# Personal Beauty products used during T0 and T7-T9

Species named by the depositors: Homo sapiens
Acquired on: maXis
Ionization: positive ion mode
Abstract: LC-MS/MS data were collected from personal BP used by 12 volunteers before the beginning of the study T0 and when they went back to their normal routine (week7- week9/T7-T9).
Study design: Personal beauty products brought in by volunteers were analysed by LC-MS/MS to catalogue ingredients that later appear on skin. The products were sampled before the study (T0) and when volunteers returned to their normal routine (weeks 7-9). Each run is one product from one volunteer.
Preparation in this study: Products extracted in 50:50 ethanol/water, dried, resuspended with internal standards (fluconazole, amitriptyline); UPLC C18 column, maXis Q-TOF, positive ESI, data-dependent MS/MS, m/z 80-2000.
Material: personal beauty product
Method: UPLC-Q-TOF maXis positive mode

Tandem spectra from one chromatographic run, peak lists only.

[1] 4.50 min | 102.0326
strong (>30%): 88.0225 90.5269 96.4368 97.0266 99.5299 79.5174

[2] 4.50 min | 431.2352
strong (>30%): 130.0485 148.0646 284.1846 141.0950 266.0631 216.9163 276.1048 84.0442 149.0585 182.8967

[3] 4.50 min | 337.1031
strong (>30%): 337.1026 230.1596 237.8564 230.1324 88.0752 133.0862 268.0969 129.0487 276.0190 282.2499

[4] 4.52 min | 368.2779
strong (>30%): 219.1741 157.0868 150.1095 329.1720
medium (5-30%): 295.1832 276.8683 366.1262 114.9868 220.1832 147.0795

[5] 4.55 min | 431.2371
strong (>30%): 148.0600 431.2357 187.0034 286.1871
medium (5-30%): 281.0853 103.0576 253.1678 249.0158 313.0145 155.1460

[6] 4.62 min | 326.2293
strong (>30%): 326.2297
medium (5-30%): 132.0992 283.2141 156.8096 185.0999 175.1382 319.1149 220.1756 140.1402
weak (<5%): 322.6797

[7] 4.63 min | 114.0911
strong (>30%): 114.0904
medium (5-30%): 114.1081 114.0168 114.0571

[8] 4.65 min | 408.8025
strong (>30%): 408.8048 242.2089 279.1948
medium (5-30%): 88.0753 316.1783 288.2023 211.1412 243.2137 229.1123 298.1644

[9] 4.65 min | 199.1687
strong (>30%): 199.1670 187.0915
medium (5-30%): 168.0989 95.0886 160.0060 179.1051 162.0465 179.0385 179.1734 188.0898

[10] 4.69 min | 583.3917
strong (>30%): 324.1754 282.2032 325.1818 283.2055
medium (5-30%): 133.0854 326.1801 200.1313 208.1294 302.2025 232.1270

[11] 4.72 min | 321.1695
strong (>30%): 321.1682 244.1069 199.1697 314.1676 296.1534 200.1750 279.1389
medium (5-30%): 278.1378 160.1128 125.1200

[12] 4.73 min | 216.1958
strong (>30%): 216.1930
medium (5-30%): 155.1486 199.1745 157.0809 197.9967 182.1070 133.9245 173.9509 198.2150

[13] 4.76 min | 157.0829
strong (>30%): 157.0825
medium (5-30%): 157.1258

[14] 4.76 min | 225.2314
strong (>30%): 225.2300
medium (5-30%): 209.0424 141.1634 182.9870 182.9450 193.1178 210.9900 207.0238 170.0453 151.1213

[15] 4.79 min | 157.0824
strong (>30%): 157.0854 102.0892

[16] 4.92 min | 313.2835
strong (>30%): 313.2834
medium (5-30%): 149.0559 270.2885 169.1390 93.0696 126.0356 175.1116 216.1905 190.1976 269.1718

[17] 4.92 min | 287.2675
strong (>30%): 105.0978 226.2161 227.1951 258.0495 113.0613 227.2192 270.2329 210.1936 237.0198 184.1650

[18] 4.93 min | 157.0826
strong (>30%): 157.0824
medium (5-30%): 116.9735 128.9695 136.9622

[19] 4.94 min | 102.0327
strong (>30%): 88.0236 79.0177 97.0312 92.0407
medium (5-30%): 84.9595 95.9337

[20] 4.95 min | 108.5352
strong (>30%): 98.5105 86.0035 97.9971 89.5100
medium (5-30%): 96.0058

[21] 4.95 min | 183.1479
strong (>30%): 159.9677 152.0784 126.0000 142.9785 151.0651 150.0577 125.0289 127.0017 156.1380 157.1408

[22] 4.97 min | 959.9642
strong (>30%): 959.9685 144.0742 273.1432 357.8583 80.9473 539.1182 768.3046 846.9016 873.0540 670.7155

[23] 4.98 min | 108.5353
strong (>30%): 98.5133 97.5136 87.0020 107.0184 88.5049

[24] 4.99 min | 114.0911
strong (>30%): 114.0894
medium (5-30%): 94.0389 106.1379

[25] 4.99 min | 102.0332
strong (>30%): 88.0227 97.0290
medium (5-30%): 79.0158 88.0044 91.0270 84.9559 100.0307

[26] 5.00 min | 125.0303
strong (>30%): 125.0343 84.9559 106.9896
medium (5-30%): 119.0665

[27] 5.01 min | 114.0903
strong (>30%): 114.0905
medium (5-30%): 102.0390
weak (<5%): 103.0759

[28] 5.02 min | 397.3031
strong (>30%): 397.3037
medium (5-30%): 296.2242 331.1917 235.1051 329.2445 374.2470 395.1608 389.9143 178.1212 254.8188

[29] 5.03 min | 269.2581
strong (>30%): 269.2588
medium (5-30%): 240.2323 254.2408 254.2923 157.0837 222.9811 209.0657 246.9593 225.2300 233.1128

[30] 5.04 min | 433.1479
strong (>30%): 403.1065 125.8618
medium (5-30%): 297.2468 433.1517 140.0838 331.2135 229.0783 148.0748 267.1637 323.0872

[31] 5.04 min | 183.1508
strong (>30%): 159.9699 183.1488 141.9597 160.9695 177.9833 156.1351 76.1102 141.0360

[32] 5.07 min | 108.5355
strong (>30%): 79.0182 77.9930 90.9453

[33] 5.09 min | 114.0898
strong (>30%): 114.0910
medium (5-30%): 94.0426 88.1050

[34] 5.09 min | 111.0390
strong (>30%): 99.0104 87.0020 101.0052 97.0276
medium (5-30%): 96.1129 99.0943

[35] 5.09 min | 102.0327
strong (>30%): 79.0158 88.0204
medium (5-30%): 97.0255

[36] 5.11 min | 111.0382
strong (>30%): 88.0224 97.0261 96.0058 99.0132
medium (5-30%): 87.0020

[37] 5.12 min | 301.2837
strong (>30%): 241.2364 240.2318 130.0466 225.2607 243.1468 291.1192 240.2601 299.2976 220.0812 131.0847

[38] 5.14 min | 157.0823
strong (>30%): 157.0842
medium (5-30%): 97.9892 102.0871 126.9434 102.9708 125.0000 132.9692
weak (<5%): 147.0651

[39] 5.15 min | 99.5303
strong (>30%): 97.0272 91.0250 96.0057 88.0192

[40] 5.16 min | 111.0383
strong (>30%): 97.0272 100.9134
medium (5-30%): 87.0019

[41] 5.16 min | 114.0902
strong (>30%): 114.0915
medium (5-30%): 101.0532 74.8957

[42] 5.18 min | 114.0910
strong (>30%): 114.0896
medium (5-30%): 95.0420 79.0854 103.0071 80.0945

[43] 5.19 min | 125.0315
strong (>30%): 84.9576

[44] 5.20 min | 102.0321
strong (>30%): 88.0203 91.0268 98.0344 79.0146 97.0289 100.0286 84.9613

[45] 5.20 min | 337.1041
strong (>30%): 337.1032 313.2184 230.8717 322.2688 293.1679 297.1777 300.2047
medium (5-30%): 267.2120 305.1332 313.0249

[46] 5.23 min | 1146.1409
strong (>30%): 311.1209 312.1263 599.2554 600.2531 189.1572 256.8635 415.1707
medium (5-30%): 493.7559 285.1494 649.9284

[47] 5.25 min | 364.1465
strong (>30%): 341.1254 136.9195 172.9427 359.1360
medium (5-30%): 154.9306 126.0645 261.1597 212.1754 305.1156 190.9467

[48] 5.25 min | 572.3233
strong (>30%): 289.1449 290.1452 120.9567
medium (5-30%): 310.2338 289.2595 306.1757 288.2521 291.1459 491.3599 292.1508

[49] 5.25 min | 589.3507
strong (>30%): 289.1454 341.1269 288.2516 120.9550 509.3161
medium (5-30%): 359.1317 246.7589 290.1547 239.2624 307.1575

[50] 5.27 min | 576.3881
strong (>30%): 310.2339 311.1237
medium (5-30%): 312.1258 288.2533 311.2389 290.1459 289.1406 312.2429 442.0763 314.2286

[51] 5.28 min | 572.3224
strong (>30%): 289.1430 120.9560 288.2498
medium (5-30%): 310.2346 195.0451 133.0882 289.2704 289.1073 513.2216 138.9610

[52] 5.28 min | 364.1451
strong (>30%): 359.1410 172.9415 106.0852 341.1337 323.1255 154.9297 136.9214 261.1693 190.9517 192.9463

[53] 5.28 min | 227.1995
strong (>30%): 227.1986
medium (5-30%): 153.1317 114.0909 123.0404 87.0797 85.1005 133.0997 169.0898 209.1916
weak (<5%): 177.1457

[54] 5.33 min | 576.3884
strong (>30%): 310.2344 311.1245
medium (5-30%): 288.2531 311.2342 120.9544 289.1462 290.1456 106.0837 290.2577 443.3730

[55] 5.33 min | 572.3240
strong (>30%): 289.1436 288.2517 290.1460 310.2359
medium (5-30%): 227.2000 138.9707 135.0564 291.1405 120.9540 288.3202

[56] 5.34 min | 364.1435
strong (>30%): 341.1312 359.1378 136.9176 154.9304
medium (5-30%): 172.9417 250.0958 362.2559 174.9747 261.1771 228.2148

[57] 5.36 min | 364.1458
strong (>30%): 341.1308 359.1432 184.0588 342.1304
medium (5-30%): 148.0407 305.1190 192.9463 287.1958 343.1603 136.9233

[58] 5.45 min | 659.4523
strong (>30%): 393.3096 330.2248 394.3098
medium (5-30%): 335.3003 268.2626 148.0577 290.2432 331.2355 374.2359 390.3062

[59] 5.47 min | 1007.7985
strong (>30%): 268.2640 741.6470 371.3254
medium (5-30%): 269.2640 742.6562 268.2007 743.6454 210.1359 202.9845 312.8383

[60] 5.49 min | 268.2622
strong (>30%): 268.2617
medium (5-30%): 227.1578 209.1514 189.0914 211.2056 213.1494 95.0826 229.8516

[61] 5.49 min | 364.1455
strong (>30%): 341.1298 359.1398 364.1479 190.9604
medium (5-30%): 99.0012 342.1335 307.1504 172.9429 261.1725 184.0678

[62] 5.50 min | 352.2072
strong (>30%): 352.2074
medium (5-30%): 151.1259 142.9640 311.1347 317.8087 223.0340 333.2926 159.1255 170.0373 312.1228

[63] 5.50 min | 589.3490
strong (>30%): 289.1439 290.1438
medium (5-30%): 548.3325 341.1324 154.9304 307.1516 305.1780 120.9537 226.1922 341.2185

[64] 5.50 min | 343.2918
strong (>30%): 240.2317 136.9180
medium (5-30%): 163.0744 341.1181 241.2367 129.9647 154.9304 283.2656 343.2968 164.0915

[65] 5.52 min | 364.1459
strong (>30%): 341.1263 342.1330 359.1399 172.9415 364.1414 227.2249
medium (5-30%): 350.2713 136.9182 226.2161 360.1439

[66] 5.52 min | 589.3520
strong (>30%): 289.1423 290.1458 120.9546
medium (5-30%): 319.1604 276.1605 306.1686 272.9422 308.1610 442.1851 192.9490

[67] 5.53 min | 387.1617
strong (>30%): 206.0625 382.1494 341.1286 130.0482 172.9467 136.9190 359.1378 280.0559 141.9840 331.1366

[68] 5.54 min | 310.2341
strong (>30%): 310.2356
medium (5-30%): 111.1166 175.1039 308.1655 155.0197 142.9368 102.0509 291.1563 229.1622 196.8654

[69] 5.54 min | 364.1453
strong (>30%): 341.1286 359.1428
medium (5-30%): 323.1160 154.9254 343.1792 172.9406 360.1504 265.2043 342.1245 197.9914

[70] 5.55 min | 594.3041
strong (>30%): 311.1267
medium (5-30%): 312.1254 274.8936 289.1449 291.1394 230.1021 142.9381 310.1265 176.9661 321.0673

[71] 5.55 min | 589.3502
strong (>30%): 289.1444 190.9593 290.1446
medium (5-30%): 120.9578 342.1414 249.0880 306.1830 270.9133 291.1438 285.1898

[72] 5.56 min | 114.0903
strong (>30%): 114.0903

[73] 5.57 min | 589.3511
strong (>30%): 289.1461 120.9568 290.1498 288.2565 210.1909 307.0986 249.1476
medium (5-30%): 310.2315 377.1404 298.2309

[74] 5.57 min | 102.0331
strong (>30%): 88.0211 99.5282
medium (5-30%): 99.5738

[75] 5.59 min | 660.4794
strong (>30%): 367.1438 579.3577 330.2310 253.2116 580.3627 578.4009 333.1688 331.2256 305.1956 385.1555

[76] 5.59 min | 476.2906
strong (>30%): 379.3092 185.1943 426.2986 177.1114 345.1779 133.0803 164.1705 283.8482 139.1509 178.1553

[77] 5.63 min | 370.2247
strong (>30%): 268.2612
medium (5-30%): 269.2632 106.0857 169.0819 268.1874 290.2628 290.2169 289.1849 85.0986 270.2783

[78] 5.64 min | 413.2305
strong (>30%): 103.0484
medium (5-30%): 104.0705 95.0476 370.1420 102.0567 359.2350 268.2623 397.2647 104.0547 263.2035

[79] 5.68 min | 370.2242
strong (>30%): 268.2624 269.2673
medium (5-30%): 282.2790 268.3243 230.0415 253.7847 345.2406 170.1929 283.2805 113.1359

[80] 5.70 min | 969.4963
strong (>30%): 579.3578 253.2117 367.1433 580.3579 349.1328 809.5852
medium (5-30%): 333.1717 581.3620 287.1904 563.3851

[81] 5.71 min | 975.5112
strong (>30%): 355.1505
medium (5-30%): 356.1513 253.2140 579.3611 580.3590
weak (<5%): 585.3707 583.3460 357.1475 586.3683 254.2110

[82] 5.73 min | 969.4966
strong (>30%): 579.3586 253.2112 385.1559 367.1440
medium (5-30%): 580.3665 809.5842 333.1690 811.5876 269.1778 643.3510

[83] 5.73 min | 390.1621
strong (>30%): 367.1418 385.1586 253.2141 287.1864 261.1898 223.1398 226.1504 259.1575 283.1854 243.1574

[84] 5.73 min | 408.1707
strong (>30%): 287.1906 368.1439 385.1507 369.1325 349.1290 367.1484 288.2005 173.0081 261.1678
medium (5-30%): 270.1707

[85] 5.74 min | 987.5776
strong (>30%): 253.2135 355.1572 333.1693 328.2128
medium (5-30%): 643.3503 579.3547 595.3282 681.2960 254.2145 676.3445

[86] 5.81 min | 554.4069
strong (>30%): 200.2007
medium (5-30%): 201.2026 275.2549 187.0222 356.2160 88.0737 107.0728
weak (<5%): 201.1346 199.1128 181.1691

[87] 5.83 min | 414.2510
strong (>30%): 107.0686 355.2133 275.2559 187.0262
medium (5-30%): 108.0741 276.2571 356.2168 89.0595 262.1727
weak (<5%): 161.0170

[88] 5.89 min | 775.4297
strong (>30%): 341.2652 421.2217
medium (5-30%): 342.2668 422.2284 319.2825
weak (<5%): 151.0968 337.3119 336.3064

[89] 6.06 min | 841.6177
strong (>30%): 296.2939 399.3578 481.2146
medium (5-30%): 297.2962 400.3606 487.2281 385.2923 482.2209
weak (<5%): 363.3077 401.2603

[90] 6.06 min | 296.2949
strong (>30%): 296.2925
medium (5-30%): 217.0128
weak (<5%): 283.0351 287.7032

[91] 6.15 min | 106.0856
strong (>30%): 106.0842
medium (5-30%): 88.0734

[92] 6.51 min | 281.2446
strong (>30%): 281.2450 149.0250 150.0233
medium (5-30%): 247.1735 219.1928 257.1847 193.1922 259.7672 183.1781 275.1544

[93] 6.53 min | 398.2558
strong (>30%): 296.2948 316.2195 296.2427 296.3590 89.0611 85.0639 159.0829 256.1656 296.3317 186.1017

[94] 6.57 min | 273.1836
strong (>30%): 273.1813 255.1807 256.1778
medium (5-30%): 240.1519 211.1094 212.1523 237.2311 255.1730 226.1306 165.0684

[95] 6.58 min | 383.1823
strong (>30%): 383.1826
medium (5-30%): 142.9352 381.2814 323.3831 254.2727 283.2624 130.0577 253.2498 215.1852 359.1488

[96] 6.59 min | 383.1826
strong (>30%): 383.1830
medium (5-30%): 142.9363 214.1851 165.0915 323.2225 368.3129 211.1084 366.8835 81.0707 200.8519

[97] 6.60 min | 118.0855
strong (>30%): 118.0861
medium (5-30%): 86.7518

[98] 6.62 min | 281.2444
strong (>30%): 219.1237 241.1514 258.1744 281.2480 250.1591 95.0886 256.9556 162.0102 240.1491

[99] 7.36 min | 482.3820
strong (>30%): 270.2415
medium (5-30%): 464.3671 271.2439 347.1015 465.3776 226.0609 88.0752 210.1217 106.0825 177.1115

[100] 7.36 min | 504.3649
strong (>30%): 270.2401 504.3624
medium (5-30%): 210.1222 144.0803 226.2194 155.0940 104.0772 472.5594 352.2421 188.1033

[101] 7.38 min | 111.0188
strong (>30%): 105.0124 99.9890 86.9983 97.0019

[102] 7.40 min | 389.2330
strong (>30%): 309.2750 310.2773
medium (5-30%): 309.3085 119.0882 287.1913 378.3271 260.0788 255.2347 349.1272 143.1523

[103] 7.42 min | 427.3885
strong (>30%): 324.3254 309.2779 325.3293 427.3902
medium (5-30%): 146.0796 244.1556 226.1779 319.1968 116.1324 348.3105

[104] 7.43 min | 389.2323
strong (>30%): 309.2778
medium (5-30%): 310.2794 302.1403 355.2527 195.1149 111.1208 102.0570 197.1557 149.0613 387.3077

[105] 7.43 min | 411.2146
strong (>30%): 411.2130
medium (5-30%): 142.9351 130.0488 146.0855 285.1495 391.9933 389.1919 288.0844 353.2808 354.3241

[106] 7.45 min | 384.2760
strong (>30%): 287.2966 148.0640 304.3185 177.1116 198.1815 113.1344 264.8354 225.2543 250.1089 325.3277

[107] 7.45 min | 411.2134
strong (>30%): 411.2140
medium (5-30%): 307.1741 142.9360 189.0480 405.2883 254.1462 305.7032 155.1733 148.0601 130.0488

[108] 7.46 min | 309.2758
strong (>30%): 297.1746 269.1802

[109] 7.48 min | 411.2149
strong (>30%): 411.2153
medium (5-30%): 142.9396 188.1091 232.1336 148.0628 296.1854 345.2527 405.2987 276.9416 142.1669

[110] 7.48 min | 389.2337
strong (>30%): 309.2752
medium (5-30%): 310.2791 308.0719 233.0704 133.0818 324.6830 177.1172 188.1010 285.1534 109.0995

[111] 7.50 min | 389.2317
strong (>30%): 309.2770 310.2786
medium (5-30%): 387.2650 130.0489 305.3177 389.2275 325.1951 327.3029 149.0221 133.0839

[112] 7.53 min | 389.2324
strong (>30%): 309.2743 310.2780
medium (5-30%): 264.1080 273.2646 107.9623 169.0979 130.0488 223.1116 345.1303 216.1031

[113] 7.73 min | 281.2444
strong (>30%): 281.2448
medium (5-30%): 86.0958 93.0736
weak (<5%): 85.0604 229.0782 208.9521 203.9122 165.1274 238.9401 90.9796

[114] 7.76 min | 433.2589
strong (>30%): 353.3053 354.3019
medium (5-30%): 355.3052 395.3151 89.0584 163.1282 350.2574 169.0981 243.1285 197.2285

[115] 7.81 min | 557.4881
strong (>30%): 557.4883 452.4094 270.2406 227.2004 271.2462
medium (5-30%): 375.3459 255.2318 453.4097 298.2718 199.1663

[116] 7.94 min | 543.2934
strong (>30%): 543.2937 463.4002
medium (5-30%): 464.4025 133.0845 89.0590 239.1491
weak (<5%): 177.1088 151.0985 465.4070 357.3395

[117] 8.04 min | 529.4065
strong (>30%): 529.4035
medium (5-30%): 227.1969 526.8127 323.0006 239.0810 149.1335 311.2966 114.1355 265.1619 492.3033

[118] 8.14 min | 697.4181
strong (>30%): 617.4578 618.4624
medium (5-30%): 619.4611 613.4974 617.6010 695.3523 694.4666 376.8203 117.0705 620.4893
